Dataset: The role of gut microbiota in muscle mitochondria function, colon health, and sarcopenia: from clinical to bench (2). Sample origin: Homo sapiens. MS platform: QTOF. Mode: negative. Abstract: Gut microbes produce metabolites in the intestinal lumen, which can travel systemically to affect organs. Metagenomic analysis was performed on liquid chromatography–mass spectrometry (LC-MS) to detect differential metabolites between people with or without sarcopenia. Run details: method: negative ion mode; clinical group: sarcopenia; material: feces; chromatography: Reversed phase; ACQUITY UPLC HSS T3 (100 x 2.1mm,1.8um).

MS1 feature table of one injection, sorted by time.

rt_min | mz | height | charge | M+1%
6.69 | 255.160 | 1.3e3 | - | -
6.69 | 497.346 | 1.2e3 | 1 | 37
6.69 | 473.302 | 7.9e2 | 1 | 40
6.69 | 506.311 | 4.7e2 | - | -
6.69 | 981.017 | 2.4e2 | - | -
6.69 | 583.292 | 3.4e2 | - | -
6.70 | 407.279 | 1.2e3 | 1 | 29
6.70 | 537.187 | 9.3e2 | - | -
6.70 | 615.203 | 4.7e2 | - | -
6.71 | 467.210 | 1.2e3 | 1 | 30
6.71 | 243.160 | 4.8e2 | - | -
6.71 | 443.255 | 4.1e2 | - | -
6.71 | 220.845 | 3.6e2 | - | -
6.71 | 277.143 | 3.5e2 | - | -
6.71 | 499.916 | 3.3e2 | - | -
6.72 | 807.414 | 1.1e3 | - | -
6.74 | 191.858 | 2.6e2 | - | -
6.75 | 141.017 | 1.1e3 | - | -
6.76 | 955.485 | 5.3e2 | - | -
6.77 | 417.321 | 1.3e3 | - | -
6.77 | 182.930 | 4.6e2 | - | -
6.77 | 143.991 | 3.3e2 | - | -
6.78 | 145.864 | 4.1e2 | - | -
6.79 | 498.288 | 1.3e3 | 1 | 28
6.79 | 492.332 | 6.0e2 | - | -
6.79 | 538.317 | 3.5e2 | - | -
6.79 | 258.819 | 3.4e2 | - | -
6.79 | 177.845 | 2.8e2 | - | -
6.79 | 257.176 | 2.8e2 | - | -
6.79 | 211.946 | 1.2e3 | - | -
6.79 | 201.025 | 5.9e2 | - | -
6.79 | 389.268 | 4.5e2 | - | -
6.79 | 200.138 | 3.4e2 | - | -
6.80 | 155.144 | 7.7e2 | - | -
6.81 | 399.220 | 2.9e2 | - | -
6.82 | 245.895 | 1.4e3 | - | -
6.82 | 399.147 | 3.5e2 | - | -
6.83 | 195.933 | 8.4e2 | - | -
6.83 | 199.902 | 4.3e2 | - | -
6.83 | 253.826 | 2.9e2 | - | -
6.84 | 197.905 | 1.3e3 | - | -
6.84 | 192.958 | 9.6e2 | - | -
6.84 | 511.270 | 4.0e2 | - | -
6.85 | 118.919 | 1.5e3 | - | -
6.85 | 393.276 | 6.9e2 | - | -
6.86 | 110.984 | 4.5e2 | - | -
6.86 | 329.232 | 3.8e2 | - | -
6.86 | 189.861 | 3.1e2 | - | -
6.88 | 465.238 | 1.3e3 | - | -
6.88 | 369.172 | 5.3e2 | - | -
6.88 | 609.435 | 3.9e2 | - | -
6.88 | 566.107 | 3.7e2 | - | -
6.88 | 565.271 | 3.1e2 | - | -
6.89 | 527.228 | 1.1e3 | - | -
6.89 | 534.141 | 6.1e2 | - | -
6.89 | 835.528 | 5.3e2 | - | -
6.89 | 503.267 | 5.3e2 | - | -
6.89 | 520.327 | 5.3e2 | - | -
6.89 | 451.305 | 1.1e3 | 1 | 39
6.89 | 552.125 | 1.1e3 | 1 | 34
6.89 | 507.203 | 9.6e2 | - | -
6.89 | 572.114 | 6.3e2 | - | -
6.89 | 916.506 | 5.9e2 | 1 | 58
6.89 | 797.554 | 3.8e2 | - | -
6.89 | 555.236 | 3.5e2 | - | -
6.89 | 556.119 | 3.4e2 | - | -
6.90 | 532.143 | 8.6e2 | - | -
6.90 | 879.525 | 8.0e2 | 1 | 55
6.90 | 505.248 | 6.7e2 | - | -
6.90 | 521.270 | 5.8e2 | - | -
6.90 | 115.921 | 4.4e2 | - | -
6.90 | 877.510 | 4.1e2 | - | -
6.90 | 135.895 | 3.7e2 | - | -
6.90 | 508.230 | 3.5e2 | - | -
6.90 | 466.240 | 3.3e2 | - | -
6.90 | 243.790 | 2.5e2 | - | -
6.90 | 115.004 | 2.2e2 | - | -
6.91 | 783.574 | 8.9e2 | 1 | 53
6.91 | 571.217 | 6.3e2 | - | -
6.91 | 589.188 | 4.5e2 | - | -
6.91 | 528.229 | 4.0e2 | - | -
6.91 | 531.297 | 3.7e2 | - | -
6.91 | 623.449 | 3.5e2 | - | -
6.92 | 489.281 | 8.2e2 | - | -
6.92 | 335.186 | 6.1e2 | - | -
6.92 | 153.868 | 3.9e2 | - | -
6.93 | 479.300 | 3.6e2 | - | -
6.93 | 195.770 | 3.5e2 | - | -
6.94 | 393.278 | 5.9e2 | - | -
6.94 | 768.863 | 2.7e2 | - | -
6.95 | 955.968 | 4.8e2 | - | -
6.95 | 418.324 | 3.2e2 | - | -
6.95 | 981.015 | 2.3e2 | - | -
6.96 | 448.305 | 6.0e2 | - | -
6.96 | 465.319 | 4.8e2 | - | -
6.96 | 172.883 | 4.7e2 | - | -
6.96 | 201.834 | 4.0e2 | - | -
6.96 | 173.012 | 2.8e2 | - | -
6.97 | 211.947 | 8.1e2 | - | -
6.97 | 223.840 | 3.6e2 | - | -
6.97 | 203.832 | 2.9e2 | - | -
6.98 | 446.230 | 4.1e2 | - | -
6.98 | 195.933 | 7.5e2 | - | -
6.98 | 169.159 | 3.1e2 | - | -
6.99 | 143.108 | 8.1e2 | - | -
6.99 | 198.907 | 5.4e2 | - | -
6.99 | 367.079 | 4.8e2 | - | -
6.99 | 218.006 | 4.0e2 | - | -
6.99 | 513.286 | 2.6e2 | - | -
7.00 | 270.053 | 6.2e2 | - | -
7.00 | 164.011 | 5.7e2 | - | -
7.00 | 243.065 | 3.8e2 | - | -
7.01 | 556.218 | 1.0e3 | - | -
7.01 | 449.911 | 6.6e2 | - | -
7.01 | 101.002 | 3.3e2 | - | -
7.02 | 509.194 | 3.0e2 | - | -
7.03 | 608.233 | 1.1e3 | - | -
7.03 | 145.865 | 3.4e2 | - | -
7.03 | 405.263 | 5.2e2 | - | -
7.03 | 119.947 | 3.9e2 | - | -
7.04 | 255.065 | 6.2e2 | - | -
7.04 | 239.164 | 5.6e2 | - | -
7.04 | 279.158 | 4.9e2 | - | -
7.05 | 498.287 | 6.9e2 | - | -
7.06 | 576.205 | 1.1e3 | - | -
7.06 | 473.287 | 1.0e3 | - | -
7.06 | 845.481 | 1.0e3 | - | -
7.06 | 539.244 | 5.0e2 | - | -
7.07 | 573.194 | 6.2e2 | - | -
7.07 | 799.569 | 3.4e2 | - | -
7.08 | 491.209 | 7.7e2 | - | -
7.08 | 556.120 | 7.4e2 | - | -
7.08 | 317.149 | 5.0e2 | - | -
7.08 | 528.202 | 4.2e2 | - | -
7.08 | 555.222 | 5.1e2 | - | -
7.08 | 884.517 | 4.8e2 | - | -
7.08 | 484.200 | 3.8e2 | - | -
7.08 | 575.191 | 3.5e2 | - | -
7.08 | 161.914 | 3.1e2 | - | -
7.09 | 487.271 | 1.1e3 | - | -
7.09 | 511.230 | 9.4e2 | 1 | 39
7.10 | 607.456 | 6.4e2 | - | -
7.10 | 552.247 | 4.2e2 | - | -
7.12 | 224.826 | 2.9e2 | - | -
7.13 | 198.907 | 4.0e2 | - | -
7.13 | 529.866 | 2.8e2 | - | -
7.13 | 829.435 | 4.0e2 | - | -
7.14 | 634.888 | 3.4e2 | - | -
7.16 | 856.454 | 9.2e2 | 1 | 42
7.16 | 545.312 | 6.8e2 | - | -
7.16 | 621.291 | 5.3e2 | - | -
7.17 | 153.868 | 1.4e3 | - | -
7.17 | 689.283 | 1.2e3 | 1 | 35
7.17 | 625.277 | 1.2e3 | 1 | 34
7.17 | 691.242 | 1.1e3 | - | -
7.17 | 692.254 | 8.3e2 | 1 | 35
7.17 | 687.272 | 6.1e2 | - | -
7.17 | 287.140 | 5.4e2 | - | -
7.17 | 674.277 | 4.7e2 | - | -
7.17 | 752.156 | 4.3e2 | - | -
7.17 | 690.243 | 4.3e2 | - | -
7.17 | 689.229 | 4.2e2 | - | -
7.17 | 623.305 | 4.1e2 | - | -
7.18 | 671.290 | 1.2e3 | 1 | 35
7.18 | 676.293 | 9.6e2 | 1 | 41
7.18 | 356.170 | 9.4e2 | - | -
7.18 | 115.921 | 5.6e2 | - | -
7.18 | 669.275 | 4.7e2 | - | -
7.18 | 556.330 | 1.5e3 | 1 | 35
7.18 | 270.974 | 3.6e2 | - | -
7.18 | 173.013 | 3.0e2 | - | -
7.19 | 155.865 | 1.1e3 | - | -
7.21 | 267.123 | 1.4e3 | - | -
7.21 | 215.117 | 3.2e2 | - | -
7.23 | 399.219 | 1.1e3 | 1 | 30
7.23 | 393.277 | 4.7e2 | - | -
7.23 | 197.962 | 3.1e2 | - | -
7.24 | 449.252 | 7.7e2 | - | -
7.24 | 485.256 | 7.3e2 | - | -
7.24 | 447.227 | 5.9e2 | - | -
7.24 | 571.179 | 5.0e2 | - | -
7.25 | 552.107 | 9.5e2 | - | -
7.25 | 474.246 | 9.4e2 | - | -
7.25 | 471.270 | 9.0e2 | - | -
7.25 | 550.110 | 9.0e2 | - | -
7.25 | 449.290 | 7.0e2 | - | -
7.25 | 554.106 | 3.1e2 | - | -
7.26 | 427.215 | 1.3e3 | 1 | 23
7.26 | 554.346 | 8.7e2 | - | -
7.27 | 173.013 | 3.5e2 | - | -
7.27 | 418.323 | 2.8e2 | - | -
7.28 | 193.816 | 3.2e2 | - | -
7.29 | 311.222 | 7.7e2 | - | -
7.29 | 189.861 | 3.6e2 | - | -
7.30 | 182.930 | 3.4e2 | - | -
7.30 | 469.226 | 3.3e2 | - | -
7.30 | 281.247 | 3.2e2 | - | -
7.30 | 650.865 | 3.0e2 | - | -
7.31 | 141.017 | 1.3e3 | - | -
7.31 | 198.907 | 6.0e2 | - | -
7.31 | 506.347 | 3.4e2 | - | -
7.32 | 556.330 | 1.4e3 | 1 | 31
7.32 | 195.933 | 8.3e2 | - | -
7.32 | 211.000 | 2.5e2 | - | -
7.32 | 279.233 | 2.3e2 | - | -
7.33 | 259.816 | 1.1e3 | - | -
7.33 | 192.958 | 8.1e2 | - | -
7.33 | 194.928 | 5.7e2 | - | -
7.33 | 191.858 | 3.3e2 | - | -
7.34 | 211.946 | 1.2e3 | - | -
7.34 | 247.892 | 3.6e2 | - | -
7.34 | 143.991 | 3.5e2 | - | -
7.35 | 201.834 | 4.9e2 | - | -
7.35 | 201.905 | 2.5e2 | - | -
7.37 | 313.237 | 6.5e2 | - | -
7.37 | 101.002 | 3.7e2 | - | -
7.38 | 364.938 | 3.0e2 | - | -
7.38 | 449.289 | 1.1e3 | 1 | 37
7.38 | 538.353 | 9.2e2 | 1 | 35
7.38 | 550.110 | 5.6e2 | - | -
7.38 | 552.106 | 4.7e2 | - | -
7.38 | 452.264 | 4.2e2 | - | -
7.39 | 474.245 | 5.0e2 | - | -
7.39 | 447.228 | 3.7e2 | - | -
7.39 | 194.956 | 3.5e2 | - | -
7.39 | 240.924 | 3.3e2 | - | -
7.39 | 116.972 | 2.3e2 | - | -
7.41 | 465.318 | 7.6e2 | - | -
7.41 | 529.866 | 3.1e2 | - | -
7.42 | 223.840 | 3.7e2 | - | -
7.43 | 447.310 | 5.5e2 | - | -
7.43 | 119.947 | 4.1e2 | - | -
7.43 | 554.345 | 4.3e2 | - | -
7.43 | 189.861 | 3.2e2 | - | -
7.43 | 230.184 | 2.9e2 | - | -
7.44 | 545.296 | 5.2e2 | - | -
7.45 | 343.167 | 1.0e3 | - | -
7.45 | 169.159 | 7.0e2 | - | -
7.45 | 421.183 | 6.1e2 | - | -
7.46 | 454.279 | 6.0e2 | - | -
7.47 | 552.123 | 8.7e2 | - | -
7.47 | 473.286 | 5.8e2 | - | -
7.47 | 487.270 | 4.4e2 | - | -
7.47 | 573.194 | 3.8e2 | - | -
7.47 | 506.347 | 3.0e2 | - | -
7.47 | 511.233 | 2.8e2 | - | -
7.47 | 634.886 | 2.7e2 | - | -
7.49 | 395.188 | 5.7e2 | - | -
7.50 | 552.110 | 5.9e2 | - | -
7.50 | 803.539 | 3.4e2 | - | -
7.50 | 550.231 | 3.0e2 | - | -
7.51 | 447.227 | 1.0e3 | - | -
7.51 | 485.255 | 7.2e2 | - | -
7.51 | 550.110 | 6.1e2 | - | -
7.51 | 571.179 | 5.5e2 | - | -
7.51 | 801.525 | 5.4e2 | - | -
7.51 | 509.218 | 5.3e2 | - | -
7.51 | 451.215 | 5.0e2 | - | -
7.51 | 141.868 | 3.8e2 | - | -
7.51 | 553.205 | 3.3e2 | - | -
7.52 | 537.228 | 3.2e2 | - | -
7.53 | 493.223 | 3.4e2 | - | -
7.54 | 197.963 | 3.2e2 | - | -
7.55 | 476.261 | 1.0e3 | - | -
7.55 | 784.577 | 9.2e2 | - | -
7.55 | 552.123 | 7.9e2 | - | -
7.55 | 454.279 | 5.3e2 | - | -
7.55 | 573.193 | 3.8e2 | - | -
7.56 | 554.121 | 7.6e2 | - | -
7.56 | 473.286 | 6.7e2 | - | -
7.56 | 211.134 | 4.1e2 | - | -
7.57 | 766.534 | 5.1e2 | - | -
7.57 | 488.236 | 1.2e3 | 1 | 31
7.57 | 270.974 | 4.2e2 | - | -
7.59 | 436.335 | 1.3e3 | - | -
7.59 | 60.988 | 2.7e2 | - | -
7.60 | 239.129 | 1.5e3 | - | -
7.60 | 195.139 | 6.1e2 | - | -
7.60 | 511.271 | 5.3e2 | - | -
7.60 | 499.329 | 4.3e2 | - | -
7.64 | 227.201 | 8.0e2 | - | -
7.64 | 571.178 | 4.5e2 | - | -
7.64 | 193.816 | 2.8e2 | - | -
7.65 | 447.227 | 9.3e2 | - | -
7.65 | 509.220 | 8.6e2 | - | -
7.65 | 427.246 | 7.6e2 | - | -
7.65 | 550.109 | 4.2e2 | - | -
7.66 | 474.246 | 1.0e3 | - | -
7.66 | 485.256 | 6.3e2 | - | -
7.66 | 552.107 | 4.8e2 | - | -
7.66 | 537.229 | 3.0e2 | - | -
7.66 | 222.829 | 2.8e2 | - | -
7.67 | 218.876 | 9.1e2 | - | -
7.68 | 172.884 | 6.2e2 | - | -
7.68 | 171.104 | 3.3e2 | - | -
7.71 | 143.991 | 4.3e2 | - | -
7.71 | 197.930 | 2.9e2 | - | -
7.72 | 768.861 | 3.3e2 | - | -
7.72 | 59.015 | 1.0e3 | - | -
7.72 | 194.955 | 3.3e2 | - | -
7.72 | 201.834 | 3.1e2 | - | -
7.73 | 313.238 | 1.2e3 | - | -
7.73 | 449.172 | 1.1e3 | - | -
7.73 | 451.170 | 5.9e2 | - | -
7.74 | 260.946 | 3.5e2 | - | -
7.75 | 437.341 | 1.4e3 | 1 | 30
7.75 | 499.330 | 6.7e2 | - | -
7.75 | 472.312 | 3.8e2 | - | -
7.75 | 500.335 | 3.6e2 | - | -
7.75 | 293.175 | 3.4e2 | - | -
7.77 | 509.255 | 3.1e2 | - | -
7.77 | 474.261 | 1.5e3 | 1 | 20
7.77 | 119.947 | 3.9e2 | - | -
7.77 | 211.000 | 3.0e2 | - | -
7.78 | 197.962 | 3.4e2 | - | -
7.79 | 493.356 | 1.1e3 | - | -
7.79 | 423.229 | 9.3e2 | - | -
7.79 | 494.361 | 6.2e2 | - | -
7.79 | 425.228 | 3.0e2 | - | -
7.80 | 447.310 | 1.4e3 | 1 | 25
7.80 | 241.793 | 7.8e2 | - | -
7.80 | 241.179 | 5.3e2 | - | -
7.80 | 243.790 | 4.9e2 | - | -
7.80 | 209.903 | 4.9e2 | - | -
7.80 | 451.215 | 4.5e2 | - | -
7.80 | 483.287 | 4.4e2 | - | -
7.80 | 768.861 | 2.7e2 | - | -
7.81 | 438.261 | 1.5e3 | - | -
7.82 | 170.887 | 8.5e2 | - | -
7.82 | 189.861 | 3.6e2 | - | -
7.82 | 216.880 | 1.4e3 | - | -
7.83 | 173.013 | 3.5e2 | - | -
7.84 | 211.946 | 1.5e3 | - | -
7.84 | 199.902 | 6.7e2 | - | -
7.84 | 145.865 | 4.3e2 | - | -
7.85 | 313.237 | 1.3e3 | - | -
7.85 | 499.916 | 3.9e2 | - | -
7.85 | 284.931 | 2.7e2 | - | -
7.86 | 201.905 | 4.2e2 | - | -
7.86 | 634.888 | 3.3e2 | - | -
7.87 | 650.864 | 2.8e2 | - | -
7.87 | 194.956 | 3.4e2 | - | -
7.87 | 220.872 | 2.7e2 | - | -
7.88 | 222.952 | 1.4e3 | - | -
7.88 | 240.924 | 3.7e2 | - | -
7.88 | 191.858 | 3.7e2 | - | -
7.88 | 270.974 | 2.8e2 | - | -
7.89 | 417.263 | 5.9e2 | - | -
7.89 | 277.769 | 3.8e2 | - | -
7.89 | 182.930 | 2.8e2 | - | -
7.90 | 497.292 | 6.3e2 | - | -
7.92 | 210.949 | 1.3e3 | - | -
7.93 | 247.892 | 4.5e2 | - | -
7.93 | 281.247 | 4.0e2 | - | -
7.93 | 102.924 | 2.7e2 | - | -
7.94 | 101.002 | 4.3e2 | - | -
7.95 | 408.250 | 9.6e2 | - | -
7.95 | 465.304 | 3.1e2 | - | -
7.96 | 227.165 | 1.4e3 | - | -
7.96 | 230.183 | 6.5e2 | - | -
7.96 | 197.962 | 3.5e2 | - | -
7.97 | 529.209 | 9.5e2 | 1 | 32
7.97 | 137.892 | 3.2e2 | - | -
7.98 | 475.213 | 4.5e2 | - | -
7.99 | 538.193 | 1.3e3 | 1 | 40
7.99 | 241.216 | 1.2e3 | - | -
7.99 | 496.219 | 4.3e2 | - | -
7.99 | 160.935 | 2.8e2 | - | -
8.00 | 523.238 | 9.2e2 | - | -
8.00 | 877.528 | 5.5e2 | - | -
8.02 | 552.329 | 9.6e2 | 1 | 34
8.02 | 189.861 | 3.0e2 | - | -
8.02 | 555.303 | 5.9e2 | - | -
8.02 | 528.285 | 4.2e2 | - | -
8.02 | 255.196 | 3.2e2 | - | -
8.02 | 478.293 | 2.4e2 | - | -
8.05 | 182.930 | 2.5e2 | - | -
8.06 | 101.002 | 4.0e2 | - | -
8.06 | 119.947 | 3.6e2 | - | -
8.06 | 263.165 | 5.8e2 | - | -
8.06 | 216.854 | 2.8e2 | - | -
8.07 | 194.928 | 3.7e2 | - | -
8.07 | 270.974 | 2.9e2 | - | -
8.08 | 281.248 | 3.1e2 | - | -
8.11 | 531.201 | 4.3e2 | - | -
8.11 | 555.220 | 3.2e2 | - | -
8.11 | 805.557 | 1.2e3 | 1 | 54
8.11 | 449.242 | 1.1e3 | - | -
8.11 | 552.125 | 1.1e3 | - | -
8.11 | 573.194 | 6.9e2 | - | -
8.11 | 511.234 | 3.8e2 | - | -
8.12 | 554.122 | 8.2e2 | - | -
8.12 | 454.279 | 8.1e2 | - | -
8.12 | 473.287 | 7.6e2 | - | -
8.12 | 487.271 | 6.4e2 | - | -
8.12 | 491.209 | 5.0e2 | - | -
8.12 | 499.308 | 4.0e2 | - | -
8.12 | 549.272 | 3.6e2 | - | -
8.13 | 768.861 | 3.6e2 | - | -
8.13 | 575.188 | 3.5e2 | - | -
